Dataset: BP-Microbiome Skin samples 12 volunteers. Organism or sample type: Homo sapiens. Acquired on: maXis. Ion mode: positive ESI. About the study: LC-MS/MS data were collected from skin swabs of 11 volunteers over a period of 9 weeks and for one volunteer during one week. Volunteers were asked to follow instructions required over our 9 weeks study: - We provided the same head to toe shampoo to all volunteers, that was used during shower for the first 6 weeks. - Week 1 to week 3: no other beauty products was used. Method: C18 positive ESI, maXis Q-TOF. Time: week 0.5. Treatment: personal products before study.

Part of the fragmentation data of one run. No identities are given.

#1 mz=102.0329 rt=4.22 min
88.023/100
88.948/10
97.026/58
99.529/40

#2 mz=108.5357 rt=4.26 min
98.010/47
98.511/100
99.513/28

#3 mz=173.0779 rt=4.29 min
139.074/39
141.020/27
155.106/30
173.076/100

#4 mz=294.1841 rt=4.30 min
91.053/30
92.055/33
103.058/34
117.069/31
142.084/23
179.109/29
190.079/23
190.845/32
191.083/61
192.088/27
193.095/22
204.093/23
208.088/25
216.087/24
218.105/21
232.126/26
233.075/18
233.133/49
234.132/26
234.156/29
294.181/100

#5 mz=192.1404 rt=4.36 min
85.067/21
97.087/23
107.965/17
137.970/28
169.965/24
192.137/100

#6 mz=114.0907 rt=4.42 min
114.089/100
114.559/5

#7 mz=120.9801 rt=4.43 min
91.981/21
94.059/49
97.026/79
99.875/23
99.998/27
100.125/19
111.042/100

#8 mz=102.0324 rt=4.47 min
81.015/31
84.955/31
88.022/100
97.029/82

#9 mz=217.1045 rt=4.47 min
118.974/51
153.090/24
155.069/56
158.069/100
158.149/71
171.099/95

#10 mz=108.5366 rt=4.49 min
95.006/26
97.530/39
98.512/100
99.531/28

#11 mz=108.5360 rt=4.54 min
87.153/7
97.028/40
98.514/100
98.684/14

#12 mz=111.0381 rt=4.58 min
79.014/30
87.005/42
88.023/54
91.028/36
97.028/82
99.013/100
100.028/23
100.958/12

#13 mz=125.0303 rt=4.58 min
84.946/38
92.023/49
125.034/100

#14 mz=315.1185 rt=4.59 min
140.993/38
149.062/100
150.058/48
164.930/59
179.021/7
187.136/54
198.150/47
225.182/58
253.169/15
269.075/38
276.939/59
295.051/48
299.256/38

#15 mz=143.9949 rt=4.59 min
84.884/65
84.954/71
101.066/65
109.040/100
111.040/99
121.963/46
143.993/45

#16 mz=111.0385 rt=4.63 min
88.028/100
96.007/91
99.014/98
100.034/100

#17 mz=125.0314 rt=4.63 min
99.024/100
108.046/86
125.032/96

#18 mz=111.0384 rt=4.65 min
74.930/47
74.971/65
87.000/71
88.022/99
97.029/100
98.027/83
100.028/53
100.043/16
105.013/83

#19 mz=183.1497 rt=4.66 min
125.032/43
125.985/40
131.976/46
141.956/17
156.142/52
159.967/100
159.997/6
162.002/49

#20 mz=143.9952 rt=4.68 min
84.955/25
102.972/100
111.038/77
120.021/64

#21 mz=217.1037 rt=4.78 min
156.073/42
171.857/4
174.975/29
217.104/100

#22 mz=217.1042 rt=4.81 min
80.947/17
137.914/10
141.128/29
146.998/28
211.038/26
217.104/100

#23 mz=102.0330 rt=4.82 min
79.018/29
85.032/13
88.024/100
89.027/39
97.027/48

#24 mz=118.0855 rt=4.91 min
102.056/16
118.086/100

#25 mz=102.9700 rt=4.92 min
79.513/37
88.022/91
90.524/35
91.026/45
99.530/100
100.030/36

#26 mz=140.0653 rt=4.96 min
82.025/37
84.959/35
102.972/49
140.069/100

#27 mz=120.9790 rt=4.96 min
79.020/93
84.959/72
88.022/100
111.034/63

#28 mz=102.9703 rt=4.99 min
84.957/30
88.021/100
97.027/75

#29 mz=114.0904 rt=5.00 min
113.068/7
114.091/100
114.553/9

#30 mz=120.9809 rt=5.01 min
84.959/67
91.053/91
100.030/96
102.966/84
111.035/100

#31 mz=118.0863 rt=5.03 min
117.056/26
118.085/100

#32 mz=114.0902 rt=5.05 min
91.543/25
114.090/100

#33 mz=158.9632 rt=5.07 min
90.974/100
91.977/34
95.084/42

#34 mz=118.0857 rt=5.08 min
117.903/17
117.963/10
118.086/100

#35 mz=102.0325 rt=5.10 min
79.021/47
88.021/100
97.027/31

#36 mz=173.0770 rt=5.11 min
114.090/38
155.110/45
167.954/28
173.077/100

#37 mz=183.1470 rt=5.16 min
97.968/38
113.962/43
115.979/40
117.881/35
124.040/50
124.073/39
125.029/46
131.844/49
141.963/67
156.139/100
159.964/19
160.128/14
165.114/50
183.145/44

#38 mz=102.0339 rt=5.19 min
79.018/39
84.955/92
88.024/100
88.935/16

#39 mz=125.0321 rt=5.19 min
90.018/100
125.033/92

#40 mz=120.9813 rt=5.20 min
79.017/87
84.959/100
88.022/77
91.019/61
101.901/17

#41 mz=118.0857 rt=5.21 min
100.024/11
118.086/100

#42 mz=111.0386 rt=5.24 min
88.024/23
92.942/14
97.026/100
99.013/46
99.123/4
100.097/10
108.017/9
111.042/22

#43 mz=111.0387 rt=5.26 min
79.016/90
87.002/100
88.024/52
92.126/20
99.968/32
102.034/72

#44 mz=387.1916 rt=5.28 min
93.038/34
158.159/26
175.018/44
234.820/21
273.884/27
276.083/34
283.106/20
313.124/28
331.138/100
331.232/27
331.409/13
331.709/13
332.122/24
332.177/24
341.234/23
344.842/11
352.232/38
385.202/30

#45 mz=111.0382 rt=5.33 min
74.976/50
79.019/55
87.005/18
88.022/100
96.009/55
99.012/82

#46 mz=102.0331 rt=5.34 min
79.018/100
88.021/77
97.028/83
100.033/94

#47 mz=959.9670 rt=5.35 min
154.100/34
226.951/20
279.063/16
381.818/18
391.174/19
412.799/26
422.742/24
435.060/19
437.186/18
449.542/15
473.288/32
485.155/18
512.778/29
622.740/17
656.738/23
670.750/20
692.701/33
708.158/21
708.947/31
718.970/19
739.034/18
768.831/18
792.817/22
796.286/20
860.017/20
926.692/41
957.099/29
959.966/100

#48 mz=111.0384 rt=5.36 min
79.018/89
88.022/100
97.032/50
99.010/64

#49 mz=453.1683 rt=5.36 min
191.059/9
216.915/9
242.959/1
246.738/11
274.917/11
293.145/11
316.984/10
337.100/9
339.107/9
413.854/5
416.986/6
453.165/100

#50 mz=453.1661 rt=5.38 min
274.918/13
278.897/16
316.942/10
337.305/13
349.067/6
366.891/15
405.241/3
409.836/15
437.186/4
439.340/12
447.976/11
453.166/100

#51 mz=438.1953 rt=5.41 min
128.952/100
246.932/52
268.951/12
272.914/96
303.120/100
330.140/65
358.900/56
392.839/87
397.875/96
418.848/77
423.286/73
423.430/27
426.980/69
